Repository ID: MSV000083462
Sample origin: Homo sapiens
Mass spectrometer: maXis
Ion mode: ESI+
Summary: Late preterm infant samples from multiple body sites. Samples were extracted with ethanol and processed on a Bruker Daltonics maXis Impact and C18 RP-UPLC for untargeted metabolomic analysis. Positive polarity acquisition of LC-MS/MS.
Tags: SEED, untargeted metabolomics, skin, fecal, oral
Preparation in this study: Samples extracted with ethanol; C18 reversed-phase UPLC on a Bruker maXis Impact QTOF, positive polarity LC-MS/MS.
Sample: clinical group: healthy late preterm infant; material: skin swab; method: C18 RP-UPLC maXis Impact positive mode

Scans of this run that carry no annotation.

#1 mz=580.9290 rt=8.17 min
117.0935 144
152.9950 119
157.1073 116
162.9797 114
180.9938 634
199.0048 119
219.0099 203
235.0068 474
237.0575 135
244.9890 250
262.9999 999
264.0042 105
281.0131 101
291.0699 104
319.0623 250
323.0844 120
447.3002 103
483.3672 187
563.3963 92
579.3247 109
579.3608 136
579.4202 134

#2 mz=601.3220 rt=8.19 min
177.0322 24
179.0721 95
180.0742 13
241.0293 12
259.0384 124
260.0408 11
315.1026 365
316.1065 52
365.1421 21
427.1908 15
443.1888 32
471.1840 100
472.1850 21
489.1962 13
499.2530 94
500.2582 25
501.2650 48
527.2471 137
528.2520 37
545.2592 163
546.2603 40
601.3220 999

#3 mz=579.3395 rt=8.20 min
152.9980 68
162.9820 68
180.9933 409
191.0150 24
199.0043 100
216.9933 81
219.0098 79
235.0048 325
237.0579 92
244.9891 214
263.0000 999
264.0037 105
275.0744 26
281.0113 35
291.0671 31
293.1215 37
319.0636 154
337.0756 35
375.1271 61
393.1367 68
449.2025 79
450.2047 26

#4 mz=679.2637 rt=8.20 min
243.1082 22
337.1108 434
338.1140 100
365.1425 999
366.1472 210
367.1508 41
677.4799 43

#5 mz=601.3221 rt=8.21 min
177.0325 28
179.0712 117
259.0394 142
260.0418 14
315.1030 379
316.1062 52
371.1322 14
397.1100 14
427.1930 22
443.1891 34
445.2052 19
471.1844 101
472.1878 18
499.2519 113
500.2542 34
501.2678 44
502.2715 13
527.2479 165
528.2512 46
545.2582 169
546.2621 44
601.3218 999

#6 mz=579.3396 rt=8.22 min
152.9977 66
162.9821 72
180.9932 440
191.0135 26
199.0039 91
216.9938 80
219.0092 85
235.0047 341
236.0078 25
237.0570 95
244.9890 208
263.0000 999
264.0038 82
281.0105 37
291.0687 36
293.1210 25
319.0641 141
320.0663 24
337.0754 35
375.1281 47
393.1371 53
449.2018 65

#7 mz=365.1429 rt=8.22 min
243.0996 51
365.1433 999

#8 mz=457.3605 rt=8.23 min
105.0370 13
125.0266 32
127.0406 87
128.0471 13
147.1241 12
149.0595 20
153.0232 77
171.0319 40
181.0190 15
187.1496 12
199.0270 357
200.0286 19
217.0396 46
341.2813 14
437.3468 17
439.3484 16
455.3503 17
457.3581 999

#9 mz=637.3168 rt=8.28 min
147.1199 69
239.0540 41
295.1172 29
325.2055 213
326.2038 46
337.0304 213
337.1114 192
338.0352 24
338.1180 42
393.0944 314
394.0986 71
469.1255 60
470.1258 21
525.1912 312
526.1956 91
527.1971 26
581.1859 44
581.2534 999
582.2578 313
583.2612 72
635.4235 33
637.3176 390

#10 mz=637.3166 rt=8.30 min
147.1170 54
239.0530 45
295.1141 37
325.2033 519
326.2068 74
337.0296 354
337.1114 388
338.0294 21
338.1138 66
393.0950 312
394.0980 60
469.1277 54
470.1230 22
525.1924 318
526.1906 69
581.2525 999
582.2579 313
583.2548 86
634.3975 21
635.4291 67
637.3206 368

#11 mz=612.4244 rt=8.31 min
175.1361 16
179.0693 14
269.1428 32
315.0930 18
317.1831 15
331.1016 14
394.3599 16
411.3731 18
561.2557 17
609.4160 24
612.4234 999

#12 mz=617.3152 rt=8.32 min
179.0713 65
259.0390 129
269.1423 214
315.1032 246
331.0992 68
331.9590 83
351.9643 67
353.9627 52
389.1787 64
393.9791 118
413.9839 115
415.9782 108
455.9960 119
457.9925 49
475.9988 170
477.9981 305
540.0157 689
543.2401 71
558.0258 274
561.2534 88
613.9296 104
617.3160 999

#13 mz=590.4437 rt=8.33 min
59.0531 168
115.0813 187
117.0906 470
143.0353 608
171.0330 297
175.1362 617
180.9913 214
189.0466 414
199.1000 174
227.0907 191
233.0945 199
233.1788 183
245.1049 364
295.1543 174
323.1560 346
379.2161 999
397.2258 972
398.2276 358
533.2598 512
534.2593 220
587.4233 459
588.4285 338

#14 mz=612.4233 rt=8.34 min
167.0693 12
173.0845 9
175.1342 10
179.0677 22
180.9922 25
199.0023 10
265.1284 13
269.1411 24
275.0336 11
283.2718 21
315.1050 40
331.1012 15
337.1113 7
389.1756 21
389.2571 7
515.2608 9
561.2540 12
609.3430 24
609.4116 18
610.3530 8
610.4409 7
612.4233 999

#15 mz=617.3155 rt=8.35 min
179.0709 75
259.0382 120
269.1408 266
275.0329 96
289.9492 91
315.1035 280
331.9572 78
351.9639 83
389.1758 119
393.9776 171
413.9848 153
415.9774 138
455.9941 190
476.0004 200
477.9977 358
487.1765 72
540.0154 907
543.2419 83
558.0255 281
561.2520 104
613.9295 80
617.3156 999

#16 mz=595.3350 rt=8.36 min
89.0251 55
98.9861 61
99.0072 194
117.0204 78
133.0870 54
134.9883 45
152.9971 146
155.0735 126
162.9823 117
180.9938 999
196.9920 75
199.0052 271
237.0549 77
253.0526 51
262.9987 134
278.9955 110
293.1224 51
297.0007 59
409.1311 99
465.1909 57
593.3585 96
593.4103 124

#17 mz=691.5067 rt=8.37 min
261.1134 160
309.2888 40
337.1118 46
688.4340 40
688.4840 49
689.4683 60
691.5069 999

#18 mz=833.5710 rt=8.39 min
133.0883 8
309.2826 33
310.2900 22
365.1421 11
831.5128 19
831.5942 14
831.9669 23
833.5724 999

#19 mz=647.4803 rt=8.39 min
337.1094 999
338.1103 100
519.2640 46
645.3508 26
645.4135 24
647.4825 497

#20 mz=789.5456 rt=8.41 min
309.2843 18
310.2857 14
337.1098 11
445.2408 14
475.3271 12
477.3371 7
551.3360 41
552.3256 16
785.5336 7
786.5906 11
787.4487 16
787.5160 16
789.5458 999

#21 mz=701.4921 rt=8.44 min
309.2859 5
310.2885 12
365.1415 7
701.4926 999

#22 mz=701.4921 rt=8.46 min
309.2904 5
310.2879 16
311.2900 6
337.1140 7
365.1418 17
625.3672 6
699.4703 7
701.4924 999

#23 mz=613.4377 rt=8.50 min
611.4147 193
611.9169 119
613.4378 999

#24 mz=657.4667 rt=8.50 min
309.2798 10
310.2890 8
337.1119 12
465.2681 7
654.4690 8
655.4016 11
655.4472 13
657.4650 999

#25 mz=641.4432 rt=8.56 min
81.0325 5
117.0929 10
175.1366 10
297.2867 17
313.2081 5
325.2051 117
326.2085 15
337.1108 87
338.1128 24
371.2468 5
389.2544 9
447.3024 6
505.3384 8
638.4211 7
639.4055 12
639.8998 8
641.4432 999

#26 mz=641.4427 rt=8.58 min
117.0921 7
175.1334 6
227.1343 6
297.2840 8
325.2034 107
326.2075 19
337.1113 76
338.1105 12
389.2588 10
447.2998 16
455.3511 6
505.3403 9
563.3849 7
638.4224 6
638.9401 6
639.4011 21
639.8887 5
641.4435 999

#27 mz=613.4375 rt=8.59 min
317.1790 11
337.1133 10
427.3644 22
537.3007 10
610.3350 24
610.4050 18
610.8983 15
611.4138 133
611.9156 119
613.4363 999

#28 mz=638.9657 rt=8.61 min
117.0940 71
157.1057 77
175.1371 58
233.1830 47
309.2809 50
311.2995 43
313.2055 56
325.2036 999
326.2072 119
331.2251 63
337.1104 624
338.1173 183
371.2383 49
447.3007 140
505.3380 90
563.3788 53
635.4231 54
635.4974 52
636.3905 53
636.4272 64
637.3660 50
637.4315 96

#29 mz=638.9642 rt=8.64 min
115.0779 146
117.0883 88
186.1274 88
233.1828 59
305.1542 77
325.2028 999
326.2076 207
327.2117 73
337.1100 747
338.1212 137
389.2614 131
447.3020 113
505.3437 140
563.3832 62
621.4231 58
635.4413 96
636.3922 66
637.4323 119

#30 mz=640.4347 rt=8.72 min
115.0720 16
133.0849 15
325.2028 280
326.2087 41
337.1104 162
338.1153 47
365.1378 15
637.4161 18
638.4286 27
640.4348 999

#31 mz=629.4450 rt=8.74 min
95.0879 50
115.0773 417
117.0912 49
173.1196 92
175.1351 66
185.1176 53
253.1470 48
325.2032 317
326.2050 52
329.1982 76
331.2165 47
337.1075 62
387.2393 111
445.2890 72
503.3205 77
561.3625 76
563.3836 87
603.4122 60
626.4171 999
626.9186 409
627.4246 287
627.9186 90

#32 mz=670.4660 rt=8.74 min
117.0931 12
175.1356 10
186.1272 8
325.2029 25
326.2061 16
365.1398 64
366.1465 16
505.3502 8
563.3759 10
667.4319 32
667.5224 36
667.9394 14
668.4093 13
668.5235 16
670.4640 999

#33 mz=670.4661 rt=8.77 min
117.0923 13
175.1396 10
186.1303 5
325.2056 26
365.1417 32
366.1460 11
389.2530 7
429.2838 5
447.3023 8
505.3429 12
563.3835 8
667.4258 16
667.5173 14
668.4037 7
668.5143 8
670.4650 999

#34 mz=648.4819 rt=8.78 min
87.0439 45
99.0823 33
108.0867 66
115.0785 59
117.0946 137
137.1087 33
157.1266 89
175.1354 140
233.1765 24
337.0500 23
337.1107 999
338.1147 138
645.4445 33
645.4975 59
646.5014 33

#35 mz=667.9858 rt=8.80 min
117.0928 247
157.1099 122
175.1390 199
186.1279 169
233.1749 126
255.1629 117
313.2039 118
325.2081 381
326.2065 131
331.2144 190
365.1415 999
366.1494 133
389.2563 227
390.2604 97
447.2999 241
505.3422 323
563.3828 198
621.4382 124
664.4719 97
665.4285 155
665.4780 151
666.4411 113

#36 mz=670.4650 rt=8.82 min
117.0935 6
157.1064 7
175.1384 13
186.1275 5
278.9972 6
313.2058 7
325.2041 17
326.2094 6
365.1432 31
389.2601 7
407.2126 31
447.3002 15
487.1750 6
505.3366 10
563.3820 8
617.3149 6
667.4222 12
667.4806 9
670.4658 999

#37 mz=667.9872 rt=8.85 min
115.0770 225
157.1170 189
175.1350 301
186.1290 168
227.1286 132
233.1759 280
325.2046 999
331.2108 246
365.1409 717
366.1443 215
389.2589 269
407.2122 363
447.3015 640
505.3419 300
561.3659 139
563.3865 258
621.4285 297
664.4799 200
665.4304 238
665.5135 225
666.3963 158
666.4446 179

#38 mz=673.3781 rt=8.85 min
407.2105 63
617.3202 26
669.9580 119
670.4644 999
670.9661 817
671.4672 349
673.3776 179

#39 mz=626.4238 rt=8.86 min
394.9809 26
477.9955 24
478.9962 23
540.0182 31
541.0187 86
542.0151 24
559.0258 25
622.0369 33
623.0408 999
624.0428 269
626.4218 137

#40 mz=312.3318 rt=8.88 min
88.0765 112
105.0350 365
116.9744 51
135.0839 91
149.0616 949
150.0671 46
310.3109 54
312.3315 999

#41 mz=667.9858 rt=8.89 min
115.0752 408
117.0903 194
157.1056 181
169.0169 176
175.1366 137
197.0116 291
215.0201 260
233.0335 314
325.2056 651
365.1427 999
366.1461 421
389.2642 199
407.2109 156
445.2791 137
447.2968 309
459.3345 180
460.3228 143
505.3447 165
664.4838 142
665.4385 249
665.5034 232
666.4376 199

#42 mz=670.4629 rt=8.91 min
115.0785 18
151.0035 15
169.0142 18
187.0253 13
197.0111 111
198.0117 13
215.0218 51
233.0329 23
271.0848 14
325.2048 51
365.1438 57
366.1438 12
407.2097 55
445.2836 12
505.3408 18
617.3137 16
667.4133 55
667.4631 27
667.5158 18
668.4153 29
668.5276 17
670.4626 999

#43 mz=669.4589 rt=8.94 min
115.0787 23
151.0036 32
169.0146 59
178.9992 22
187.0286 52
197.0105 115
215.0203 44
225.0776 25
233.0351 19
271.0836 41
325.2054 96
326.2090 27
365.1409 129
366.1411 18
387.2366 18
563.3773 21
666.4470 25
667.0807 36
667.4069 68
667.5107 21
667.9500 21
669.4565 999

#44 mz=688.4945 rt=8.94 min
117.0913 999
157.1052 552
157.1253 275
175.1350 903
186.1277 450
197.0117 451
233.1767 791
313.2023 343
331.2152 402
389.2581 752
429.2897 332
447.2991 675
479.2676 942
497.2787 646
505.3393 451
563.3852 700
564.3843 290
621.4227 581
633.3142 390
679.4687 438
685.4780 269
686.4612 438

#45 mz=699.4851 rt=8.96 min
115.0765 7
117.0926 14
157.1050 7
175.1355 10
186.1279 15
311.2963 10
313.2025 7
371.2459 11
389.2546 12
447.2966 12
459.3214 7
505.3449 8
563.3885 9
621.4315 6
679.4648 10
697.5230 5
699.4835 999

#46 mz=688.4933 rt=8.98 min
99.0832 165
115.0757 262
117.0927 924
157.1032 167
157.1246 220
175.1344 585
186.1258 202
233.1774 310
313.2043 297
331.2138 320
371.2470 257
389.2560 780
390.2614 164
447.2989 999
448.3002 276
505.3414 639
506.3456 193
563.3842 565
621.4282 487
622.4330 165
679.4728 389
680.4709 162

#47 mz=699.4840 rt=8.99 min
115.0762 8
117.0929 14
157.1069 7
175.1344 11
186.1264 9
331.2154 8
389.2592 9
447.2987 19
459.3282 5
505.3412 10
563.3884 10
621.4272 10
679.4683 9
696.4544 8
697.4901 5
699.4843 999

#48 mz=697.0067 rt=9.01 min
117.0927 510
133.0874 167
157.1062 548
175.1354 555
186.1274 470
215.1476 195
233.1811 258
255.1632 172
313.1995 301
331.2131 301
389.2557 498
390.2617 188
447.2980 736
448.3017 198
505.3474 804
563.3843 357
621.4214 460
679.4694 229
680.4684 172
693.4609 999
694.4646 685
695.4635 424

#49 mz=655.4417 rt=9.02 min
115.0757 26
337.1106 149
338.1131 172
339.1136 33
632.4373 63
633.4504 19
652.4203 36
653.4333 31
653.4744 19
655.4396 999

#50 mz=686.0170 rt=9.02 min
99.0804 147
115.0767 383
117.0928 850
157.1046 315
157.1251 272
175.1360 597
186.1262 185
233.1777 446
313.2000 319
331.2149 334
371.2466 202
389.2571 866
390.2567 155
447.2992 999
448.3027 248
503.3263 183
505.3407 963
506.3410 153
563.3819 632
564.3829 199
621.4283 553
679.4713 462

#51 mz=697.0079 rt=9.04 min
115.0760 408
117.0906 604
157.1068 251
175.1346 321
233.1776 334
311.3004 260
313.2038 267
331.2135 301
371.2487 312
384.3302 812
389.2553 673
401.3596 249
447.3006 590
505.3404 496
561.3690 218
563.3762 399
621.4243 463
665.6091 335
679.4705 500
693.4636 999
694.4614 913
695.4738 440

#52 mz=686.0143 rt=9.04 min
115.0769 670
117.0933 712
157.1059 217
157.1247 259
175.1360 602
186.1278 256
233.1767 327
255.1622 196
313.2015 381
331.2138 347
371.2449 274
387.2372 345
389.2553 999
445.2857 404
447.2984 882
448.3033 192
505.3395 850
561.3664 171
563.3849 705
564.3830 173
621.4284 726
679.4700 481

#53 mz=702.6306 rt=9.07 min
355.3074 26
365.1392 32
384.3327 369
385.3363 105
401.3594 194
402.3612 59
665.6032 92
666.6136 52
698.9799 179
699.4831 999
699.9860 752
700.4882 366
700.9900 107

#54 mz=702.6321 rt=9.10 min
355.3044 32
365.1402 61
384.3303 241
385.3371 58
401.3603 127
402.3645 24
665.6057 92
666.6100 43
698.9774 322
699.4836 999
699.9841 651
700.4860 316
700.9875 94

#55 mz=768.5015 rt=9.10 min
102.0629 36
177.1167 45
337.1057 38
765.4053 34
765.4608 37
765.5260 65
766.5276 41
768.5042 999

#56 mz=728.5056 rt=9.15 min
115.0749 5
117.0923 16
157.1065 6
159.1380 5
175.1346 15
215.1465 7
313.2081 6
389.2593 10
447.3005 21
448.3011 6
505.3398 12
563.3767 13
564.4010 5
621.4235 10
679.4709 6
724.9772 89
725.4108 6
725.4797 57
725.9777 30
726.4578 5
726.4908 9
728.5049 999

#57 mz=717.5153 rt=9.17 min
99.0819 224
115.0775 331
117.0929 938
157.1060 415
175.1357 699
186.1279 335
233.1786 419
255.1607 198
313.2041 264
331.2142 302
371.2424 236
389.2551 804
447.2983 999
448.3009 277
505.3424 935
506.3424 237
563.3852 538
564.3884 189
621.4263 561
622.4307 268
679.4667 323
680.4791 190

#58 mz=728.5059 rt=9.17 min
117.0923 14
175.1340 14
186.1275 13
233.1764 7
313.2020 5
331.2119 8
389.2567 11
447.2974 15
448.3065 6
505.3492 8
506.3482 6
563.3833 8
564.3872 7
621.4271 10
679.4672 8
724.9760 36
725.4797 25
725.9814 13
728.5062 999

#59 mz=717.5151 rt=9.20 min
99.0819 236
115.0771 405
117.0926 840
157.1056 289
157.1251 292
175.1355 526
186.1263 306
233.1780 356
313.2035 315
331.2132 349
389.2558 999
429.2852 172
447.2981 907
448.3020 227
505.3412 826
506.3482 212
563.3838 670
564.3868 316
621.4262 629
622.4273 211
679.4682 507
680.4737 180

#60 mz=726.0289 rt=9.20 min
115.0736 131
117.0929 362
157.1062 261
157.1231 179
175.1348 293
186.1259 151
233.1764 169
313.2052 114
331.2111 94
389.2575 361
447.3000 372
448.3052 100
505.3403 210
563.3866 282
619.4088 108
621.4266 282
667.3356 104
679.4691 195
680.4675 101
723.4028 693
724.4102 351
724.4708 999

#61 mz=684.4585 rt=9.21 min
115.0794 20
223.0259 17
295.0132 39
313.0190 26
338.1139 27
365.1399 28
366.1401 26
367.1485 27
381.3887 79
382.3940 38
645.6302 88
646.6385 39
661.4555 32
661.9586 24
680.4446 24
680.9481 225
681.4487 142
681.9565 51
682.4124 20
684.4612 999

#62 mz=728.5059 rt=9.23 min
99.0839 6
117.0927 12
157.1067 6
175.1341 10
186.1281 8
233.1787 6
331.2133 8
337.1081 16
389.2583 13
447.2987 15
505.3415 14
563.3916 11
621.4218 12
679.4688 9
724.9731 13
725.4813 11
725.9758 7
728.5046 999

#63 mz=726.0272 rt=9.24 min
115.0767 323
117.0933 473
157.1066 222
175.1346 463
186.1259 320
233.1779 259
313.2037 198
337.1109 588
389.2560 449
445.2820 205
447.2975 461
448.3122 178
505.3389 591
506.3452 154
561.3693 171
563.3848 488
564.3898 221
621.4288 221
679.4659 440
723.4020 838
724.4076 583
724.4728 999
